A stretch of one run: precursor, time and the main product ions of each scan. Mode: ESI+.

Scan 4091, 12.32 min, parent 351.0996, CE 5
- STRONG (above 20% of base peak): 85.067 121.027 199.065 211.159 254.244 315.177

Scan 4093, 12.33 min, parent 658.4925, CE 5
- STRONG (above 20% of base peak): 128.987 227.196 243.269 262.981 415.836 431.403 449.884 530.110 595.749 658.493

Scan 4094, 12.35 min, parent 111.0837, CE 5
- STRONG (above 20% of base peak): 94.060 111.085
- MEDIUM (5-20%): 70.057

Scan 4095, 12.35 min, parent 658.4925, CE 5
- STRONG (above 20% of base peak): 227.200 658.491 658.502
- MEDIUM (5-20%): 169.092 227.819 228.199 264.263 641.448 641.469 642.725

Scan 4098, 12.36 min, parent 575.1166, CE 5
- STRONG (above 20% of base peak): 575.115
- MEDIUM (5-20%): 219.148 251.050 454.302 538.219
- WEAK (below 5%): 181.128 245.095 362.053 400.223 435.777

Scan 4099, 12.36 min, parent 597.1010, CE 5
- STRONG (above 20% of base peak): 597.100
- MEDIUM (5-20%): 550.925 560.293
- WEAK (below 5%): 182.938 257.245 442.459 451.400 543.870 578.204 595.120

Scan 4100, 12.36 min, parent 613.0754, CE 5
- STRONG (above 20% of base peak): 613.075
- MEDIUM (5-20%): 227.197 427.718 549.394
- WEAK (below 5%): 227.204 483.349 554.421 580.278 597.438 605.912

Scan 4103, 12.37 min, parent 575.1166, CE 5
- STRONG (above 20% of base peak): 575.117
- WEAK (below 5%): 233.169 233.922 355.006 392.456 452.506 476.911 503.502 516.035 547.542

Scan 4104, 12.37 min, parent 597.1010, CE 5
- STRONG (above 20% of base peak): 597.097
- MEDIUM (5-20%): 227.192 502.024
- WEAK (below 5%): 227.201 272.124 391.788 553.547 561.026 588.480

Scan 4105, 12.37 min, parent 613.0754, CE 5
- STRONG (above 20% of base peak): 227.194 613.074
- MEDIUM (5-20%): 227.203 584.064
- WEAK (below 5%): 271.229 416.041 439.535 456.088 597.436 603.927

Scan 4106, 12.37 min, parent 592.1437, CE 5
- STRONG (above 20% of base peak): 575.118 592.147
- MEDIUM (5-20%): 394.246 433.184 450.156 575.163 576.119 577.119
- WEAK (below 5%): 541.023 575.052

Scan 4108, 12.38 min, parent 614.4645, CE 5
- STRONG (above 20% of base peak): 227.198 597.443 614.464
- MEDIUM (5-20%): 302.214 476.810 481.091 498.392 534.047 597.295 598.441

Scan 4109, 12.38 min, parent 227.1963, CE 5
- STRONG (above 20% of base peak): 227.196
- MEDIUM (5-20%): 172.075 203.175 212.937 221.150

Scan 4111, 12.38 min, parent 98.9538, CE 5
- STRONG (above 20% of base peak): 98.978

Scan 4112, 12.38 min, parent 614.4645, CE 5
- STRONG (above 20% of base peak): 227.194 614.468
- MEDIUM (5-20%): 89.051 229.200 359.277 468.280 480.976 487.149 535.929
- WEAK (below 5%): 228.196

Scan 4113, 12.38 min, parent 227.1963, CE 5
- STRONG (above 20% of base peak): 227.198
- MEDIUM (5-20%): 71.079 75.964 97.094 130.072 145.058 151.871 159.061 183.986 197.097

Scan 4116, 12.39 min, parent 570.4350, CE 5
- STRONG (above 20% of base peak): 227.197 288.162 434.728 478.813 504.672 570.430
- MEDIUM (5-20%): 73.959 254.303 332.189 555.409

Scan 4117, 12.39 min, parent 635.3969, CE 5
- STRONG (above 20% of base peak): 117.081 151.805 175.785 181.777 248.018 320.050 400.280 445.328 467.359 635.397

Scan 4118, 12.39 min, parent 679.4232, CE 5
- STRONG (above 20% of base peak): 335.993 367.040 398.377 418.870 422.394 458.194 598.851 654.188 670.594 679.428

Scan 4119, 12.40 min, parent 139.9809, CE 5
- STRONG (above 20% of base peak): 110.064

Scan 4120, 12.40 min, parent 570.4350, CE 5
- STRONG (above 20% of base peak): 227.197 554.417 570.434
- MEDIUM (5-20%): 228.200 232.889 376.192 383.245 384.753 453.675 478.255

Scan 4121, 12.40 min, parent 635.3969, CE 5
- STRONG (above 20% of base peak): 67.974 272.083 416.405 445.101 635.395
- MEDIUM (5-20%): 283.266 451.762 508.124 568.583 602.474

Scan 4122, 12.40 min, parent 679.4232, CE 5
- STRONG (above 20% of base peak): 263.231 498.163 598.879 679.422

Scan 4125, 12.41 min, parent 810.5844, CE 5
- STRONG (above 20% of base peak): 227.929 306.848 379.331 385.220 544.145 555.975 689.550 691.736 706.714 810.586

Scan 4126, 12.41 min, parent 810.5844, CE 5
- STRONG (above 20% of base peak): 211.840 264.332 463.435 522.398 548.648 616.900 761.172 782.115 789.635 810.594

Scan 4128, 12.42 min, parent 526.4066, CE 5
- STRONG (above 20% of base peak): 227.196 228.201 238.004 291.897 305.120 336.225 526.401
- MEDIUM (5-20%): 264.952 422.753 488.056

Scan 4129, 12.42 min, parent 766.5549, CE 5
- STRONG (above 20% of base peak): 236.737 288.064 766.558
- MEDIUM (5-20%): 175.091 379.009 406.011 746.016 746.759 750.537 762.644

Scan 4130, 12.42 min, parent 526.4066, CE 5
- STRONG (above 20% of base peak): 227.193 227.200 227.210 352.085 366.123 406.448 454.842 509.369 512.349 526.407

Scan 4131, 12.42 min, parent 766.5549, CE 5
- STRONG (above 20% of base peak): 236.128 268.196 291.235 441.214 672.560 766.546
- MEDIUM (5-20%): 592.276 718.443 735.860 749.529

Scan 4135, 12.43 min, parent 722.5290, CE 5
- STRONG (above 20% of base peak): 267.107 310.030 461.134 463.702 486.914 509.832 645.755 657.772 709.351 722.534

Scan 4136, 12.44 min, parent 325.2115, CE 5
- STRONG (above 20% of base peak): 84.071 144.188 223.138 235.274 254.075 260.841 271.983 293.184 309.674 325.210

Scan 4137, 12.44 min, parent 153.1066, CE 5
- STRONG (above 20% of base peak): 110.076 113.080 113.956 115.097 135.085 153.108

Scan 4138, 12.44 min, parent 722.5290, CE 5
- STRONG (above 20% of base peak): 85.074 285.228 322.215 414.929 432.779 467.382 533.119 701.144 711.472 722.530

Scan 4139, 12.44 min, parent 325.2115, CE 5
- STRONG (above 20% of base peak): 60.002 161.053 182.017 183.833 209.182 212.125 213.998 225.155 269.188 325.212

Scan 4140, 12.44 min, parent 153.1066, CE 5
- STRONG (above 20% of base peak): 99.068 113.956

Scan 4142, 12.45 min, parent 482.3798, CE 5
- STRONG (above 20% of base peak): 199.821 214.228 227.197 300.235 350.819 361.654 379.825 453.380 465.353 482.375

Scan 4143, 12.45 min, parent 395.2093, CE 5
- STRONG (above 20% of base peak): 183.116 199.065 235.937 285.040 321.977 337.155 349.745 350.984 353.321 395.210

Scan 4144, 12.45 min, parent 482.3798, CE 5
- STRONG (above 20% of base peak): 205.976 224.150 225.109 227.195 228.197 331.088 359.936 384.182 465.350 474.459

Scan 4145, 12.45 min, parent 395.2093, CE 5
- STRONG (above 20% of base peak): 57.059 86.958 124.878 203.098 225.103 270.918 288.075 315.913 349.142 395.212

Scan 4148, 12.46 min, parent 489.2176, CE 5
- STRONG (above 20% of base peak): 59.041 98.137 104.114 166.857 321.730 358.118 415.032 461.523 477.832 489.218

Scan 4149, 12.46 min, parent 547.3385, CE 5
- STRONG (above 20% of base peak): 72.877 250.902 306.802 350.882 374.915 478.558 540.913 547.339
- MEDIUM (5-20%): 160.797 365.216

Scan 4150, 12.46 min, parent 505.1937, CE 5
- STRONG (above 20% of base peak): 446.706 505.198
- MEDIUM (5-20%): 95.090 171.097 227.196 233.863 346.355 424.710 442.156 468.894

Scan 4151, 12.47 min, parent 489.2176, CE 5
- STRONG (above 20% of base peak): 87.050 179.932 409.980 489.221
- MEDIUM (5-20%): 396.466 448.321 451.296 459.377

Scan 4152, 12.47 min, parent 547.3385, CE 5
- STRONG (above 20% of base peak): 87.053 169.049 177.105 208.955 233.097 459.036 505.256 514.273

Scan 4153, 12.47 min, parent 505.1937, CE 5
- STRONG (above 20% of base peak): 53.064 53.076 227.198 369.330 473.380 486.817 502.029 505.198

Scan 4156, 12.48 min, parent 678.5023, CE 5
- STRONG (above 20% of base peak): 148.100 246.227 396.727 420.506 447.691 467.286 468.891 558.375 635.086 678.495

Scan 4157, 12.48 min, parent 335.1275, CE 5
- STRONG (above 20% of base peak): 89.928 335.128
- MEDIUM (5-20%): 225.026 328.873

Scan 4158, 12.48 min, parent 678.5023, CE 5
- STRONG (above 20% of base peak): 249.169 335.996 428.063 435.065 513.114 652.807 666.987 673.197 678.496 678.508

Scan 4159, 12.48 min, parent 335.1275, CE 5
- STRONG (above 20% of base peak): 109.067 175.142 176.099 233.028 289.841 335.130

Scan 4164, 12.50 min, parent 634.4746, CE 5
- STRONG (above 20% of base peak): 89.080 206.937 308.830 373.099 380.030 398.294 406.681 408.205 475.655 488.069

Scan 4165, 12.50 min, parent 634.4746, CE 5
- STRONG (above 20% of base peak): 131.933 195.174 373.737 399.203 479.287 594.173 599.195 617.442 634.466 634.479

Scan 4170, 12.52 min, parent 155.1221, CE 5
- STRONG (above 20% of base peak): 58.960 69.092 87.875 98.124 121.930 123.103 135.137 136.921 151.817 155.124

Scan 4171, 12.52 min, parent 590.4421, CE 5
- STRONG (above 20% of base peak): 191.824 343.072 404.854 449.740 480.814 573.414 574.428 575.121 576.129 590.442

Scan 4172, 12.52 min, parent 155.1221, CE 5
- STRONG (above 20% of base peak): 110.050 131.052 131.174 143.082 155.122

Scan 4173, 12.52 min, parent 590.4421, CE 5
- STRONG (above 20% of base peak): 365.729 406.990 575.119 590.445
- MEDIUM (5-20%): 182.029 395.680 573.414 573.758 576.115 576.126

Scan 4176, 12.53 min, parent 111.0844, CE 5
- STRONG (above 20% of base peak): 70.057 96.072 111.084

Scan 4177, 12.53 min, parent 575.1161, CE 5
- STRONG (above 20% of base peak): 305.954 315.380 557.264 575.119
- MEDIUM (5-20%): 285.072 425.242 501.726 503.322 521.799 569.869

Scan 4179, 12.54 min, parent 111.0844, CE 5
- STRONG (above 20% of base peak): 97.874 111.084

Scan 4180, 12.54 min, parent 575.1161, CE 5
- STRONG (above 20% of base peak): 182.097 261.159 330.346 436.204 510.724 575.119
- MEDIUM (5-20%): 252.996 515.782 559.505

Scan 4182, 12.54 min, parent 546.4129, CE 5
- STRONG (above 20% of base peak): 62.050 171.136 196.978 229.209 325.256 328.782 338.346 465.867 507.209 532.497

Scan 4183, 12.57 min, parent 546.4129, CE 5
- STRONG (above 20% of base peak): 173.092 336.267 341.776 529.388 546.416
- MEDIUM (5-20%): 213.152 248.175 278.239 335.262 530.382

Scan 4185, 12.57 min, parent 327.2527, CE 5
- STRONG (above 20% of base peak): 182.941 197.914 226.214 286.354 313.757 322.330 327.250
- MEDIUM (5-20%): 163.924 171.818 253.065

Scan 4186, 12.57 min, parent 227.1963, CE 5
- STRONG (above 20% of base peak): 125.007 184.902 212.087 227.196
- MEDIUM (5-20%): 126.868 158.096 175.144 182.857 217.060

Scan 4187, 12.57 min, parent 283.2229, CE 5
- STRONG (above 20% of base peak): 283.226
- MEDIUM (5-20%): 135.094 174.859 189.066 219.158 229.029 243.888 245.872 257.060 265.255

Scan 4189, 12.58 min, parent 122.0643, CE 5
- STRONG (above 20% of base peak): 67.047 83.055 122.063

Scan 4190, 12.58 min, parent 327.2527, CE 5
- STRONG (above 20% of base peak): 187.108 252.140 283.174 327.253
- MEDIUM (5-20%): 193.131 213.865 267.113 269.190 294.195 297.214

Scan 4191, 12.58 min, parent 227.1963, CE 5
- STRONG (above 20% of base peak): 163.089 227.196
- MEDIUM (5-20%): 157.094

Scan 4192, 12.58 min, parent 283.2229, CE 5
- STRONG (above 20% of base peak): 283.224
- MEDIUM (5-20%): 89.053 133.079 151.143 173.852 179.175 200.855 241.271 241.882 268.140

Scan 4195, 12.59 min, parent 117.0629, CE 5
- STRONG (above 20% of base peak): 60.891 70.049 75.005 91.047 117.063
- MEDIUM (5-20%): 104.946 115.043 115.147

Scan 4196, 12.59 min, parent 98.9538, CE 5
- STRONG (above 20% of base peak): 53.461 58.596 83.965 91.688

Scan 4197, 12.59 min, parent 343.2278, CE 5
- STRONG (above 20% of base peak): 252.091 302.842 316.173 326.264 343.225

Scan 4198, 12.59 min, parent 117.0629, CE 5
- STRONG (above 20% of base peak): 115.048

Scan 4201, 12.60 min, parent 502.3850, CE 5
- STRONG (above 20% of base peak): 106.132 427.714 453.808 485.443 486.357 496.906 502.388
- MEDIUM (5-20%): 229.195 309.330 385.044

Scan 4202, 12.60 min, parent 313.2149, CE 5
- STRONG (above 20% of base peak): 117.063 119.043 119.071 158.833 165.085 204.103 231.822 259.116 306.170 313.216

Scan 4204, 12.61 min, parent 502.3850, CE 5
- STRONG (above 20% of base peak): 223.994 291.225 309.907 311.062 314.356 433.694 438.418 467.361 485.361 502.387

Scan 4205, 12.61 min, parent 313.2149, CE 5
- STRONG (above 20% of base peak): 117.064 133.078 241.232 257.121 313.213
- MEDIUM (5-20%): 137.122 242.090 251.082 256.724 275.149

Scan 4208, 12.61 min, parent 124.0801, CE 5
- STRONG (above 20% of base peak): 50.976 64.911 70.923 72.080 85.969 92.876 98.053 109.067 117.874 124.080

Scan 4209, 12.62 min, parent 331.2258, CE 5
- STRONG (above 20% of base peak): 147.108 200.982 331.227
- MEDIUM (5-20%): 80.091 94.861 291.039 322.669

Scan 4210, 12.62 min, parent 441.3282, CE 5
- STRONG (above 20% of base peak): 218.042 241.032 316.183 324.811 330.174 352.245 385.469 422.309 423.329 428.200

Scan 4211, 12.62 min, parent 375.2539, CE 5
- STRONG (above 20% of base peak): 261.727 263.131 265.215 272.168 276.783 292.907 315.298 335.166 336.182 375.254

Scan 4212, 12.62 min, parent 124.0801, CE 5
- STRONG (above 20% of base peak): 98.954 124.078

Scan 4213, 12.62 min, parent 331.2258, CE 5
- STRONG (above 20% of base peak): 331.221 331.228
- MEDIUM (5-20%): 255.131 292.847

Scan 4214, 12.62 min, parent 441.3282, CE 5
- STRONG (above 20% of base peak): 89.051 133.079 242.848 267.867 273.110 306.781 315.181 379.272 402.940 441.333

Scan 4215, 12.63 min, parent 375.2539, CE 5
- STRONG (above 20% of base peak): 232.826 257.069 290.210 308.877 359.168 375.255

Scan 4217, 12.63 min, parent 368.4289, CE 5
- STRONG (above 20% of base peak): 129.049 255.778 281.081 286.877 296.245 302.738 343.025 357.675 363.879 368.426

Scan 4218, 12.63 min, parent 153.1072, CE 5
- STRONG (above 20% of base peak): 72.073 127.049 131.075 138.094 153.104 153.110

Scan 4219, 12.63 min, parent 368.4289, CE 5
- STRONG (above 20% of base peak): 316.979 368.428
- MEDIUM (5-20%): 139.087 147.111 150.811 233.810 270.048 271.240 297.217 318.721

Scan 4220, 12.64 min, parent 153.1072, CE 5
- STRONG (above 20% of base peak): 113.956 114.096 153.109
- MEDIUM (5-20%): 72.073 136.081

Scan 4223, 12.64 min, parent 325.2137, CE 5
- STRONG (above 20% of base peak): 109.056 141.852 144.086 186.939 199.884 209.089 211.040 310.323 325.209 325.217

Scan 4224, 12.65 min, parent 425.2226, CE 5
- STRONG (above 20% of base peak): 101.125 237.114 320.174 327.188 369.759 391.336 397.164 407.068 411.103 425.221

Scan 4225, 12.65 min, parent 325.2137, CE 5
- STRONG (above 20% of base peak): 68.989 70.944 122.066 184.072 204.898 293.182 294.188 297.835 325.213

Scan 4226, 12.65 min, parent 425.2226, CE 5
- STRONG (above 20% of base peak): 199.857 215.139 228.957 239.130 369.281 384.182 409.958 420.724 425.219

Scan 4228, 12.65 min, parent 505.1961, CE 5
- STRONG (above 20% of base peak): 112.096 112.971 217.000 230.802 278.278 278.735 378.002 393.135 478.997 505.196

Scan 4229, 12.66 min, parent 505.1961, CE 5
- STRONG (above 20% of base peak): 180.872 191.053 208.021 274.924 371.399 427.485 444.038 464.896 487.932 498.941

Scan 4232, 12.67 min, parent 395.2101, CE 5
- STRONG (above 20% of base peak): 70.013 75.054 81.061 115.977 124.034 166.971 250.947 317.806 328.330 356.182

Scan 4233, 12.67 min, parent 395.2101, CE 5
- STRONG (above 20% of base peak): 109.875 113.909 170.988 255.123 275.089 281.065 319.151 327.234 358.036 395.212

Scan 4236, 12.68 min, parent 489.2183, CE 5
- STRONG (above 20% of base peak): 87.073 163.935 185.924 298.858 300.787 391.238 408.022 458.229 471.684 489.220

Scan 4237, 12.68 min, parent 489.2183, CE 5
- STRONG (above 20% of base peak): 133.000 209.116 231.189 232.793 396.975 416.097 442.133 454.405 465.434 489.216

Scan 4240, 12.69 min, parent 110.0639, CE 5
- STRONG (above 20% of base peak): 75.957 95.066 103.096 110.064

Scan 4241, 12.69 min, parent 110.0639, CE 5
- STRONG (above 20% of base peak): 51.629 88.227 110.063
- MEDIUM (5-20%): 69.036 99.404

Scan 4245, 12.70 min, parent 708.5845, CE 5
- STRONG (above 20% of base peak): 76.013 227.197 245.096 425.336 448.179 499.945 594.853 634.841 708.578 708.594

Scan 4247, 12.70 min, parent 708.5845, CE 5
- STRONG (above 20% of base peak): 117.065 227.196 354.298 477.230 514.104 571.985 579.888 619.469 641.768 708.594

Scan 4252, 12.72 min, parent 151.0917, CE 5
- STRONG (above 20% of base peak): 83.055 112.074 117.060 130.111 135.046 135.057

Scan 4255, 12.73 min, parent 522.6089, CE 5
- STRONG (above 20% of base peak): 99.036 162.805 180.229 207.768 297.990 308.728 357.655 509.376 522.602 522.612

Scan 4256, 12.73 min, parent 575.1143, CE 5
- STRONG (above 20% of base peak): 129.047 284.216 300.992 341.768 437.060 463.230 482.142 509.994 533.007 575.115

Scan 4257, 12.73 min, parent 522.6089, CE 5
- STRONG (above 20% of base peak): 144.982 257.930 291.795 349.232 349.268 374.866 450.272 472.968 498.811 522.614

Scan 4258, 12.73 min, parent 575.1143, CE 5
- STRONG (above 20% of base peak): 236.803 297.240 321.664 326.333 382.853 415.963 446.903 516.328 569.884 575.109

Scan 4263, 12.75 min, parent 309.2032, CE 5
- STRONG (above 20% of base peak): 67.059 169.177 296.366 309.205
- MEDIUM (5-20%): 80.064 145.077 185.130 207.111 270.100 274.254

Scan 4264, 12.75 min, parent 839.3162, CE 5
- STRONG (above 20% of base peak): 231.024 452.227 460.244 653.585 659.010 737.468 752.460 773.173 784.651 839.315

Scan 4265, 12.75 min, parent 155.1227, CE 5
- STRONG (above 20% of base peak): 72.929 77.897 107.279

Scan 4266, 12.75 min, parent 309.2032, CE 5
- STRONG (above 20% of base peak): 120.832 141.869 241.187 309.203
- MEDIUM (5-20%): 145.121 160.083 242.128

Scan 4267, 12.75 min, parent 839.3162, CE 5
- STRONG (above 20% of base peak): 198.215 691.950 693.766 698.468 702.598 704.244 711.728 711.979 806.693 839.321

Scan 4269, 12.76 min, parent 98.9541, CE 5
- STRONG (above 20% of base peak): 60.030 70.071 72.026 77.091 95.964

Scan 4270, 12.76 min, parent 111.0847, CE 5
- STRONG (above 20% of base peak): 111.083
- MEDIUM (5-20%): 70.057 70.915

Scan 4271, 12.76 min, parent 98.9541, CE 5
- STRONG (above 20% of base peak): 50.604 94.731

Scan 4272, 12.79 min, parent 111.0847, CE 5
- STRONG (above 20% of base peak): 70.058 84.937 111.084
- MEDIUM (5-20%): 69.036 70.032 91.051

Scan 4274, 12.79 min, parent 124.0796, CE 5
- STRONG (above 20% of base peak): 81.930 95.037 98.955 107.055 108.990 110.051 124.078 124.082

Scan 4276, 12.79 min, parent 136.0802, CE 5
- STRONG (above 20% of base peak): 72.074 82.059 96.952 112.102 136.083

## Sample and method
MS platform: Waters SYNAPT G2-S
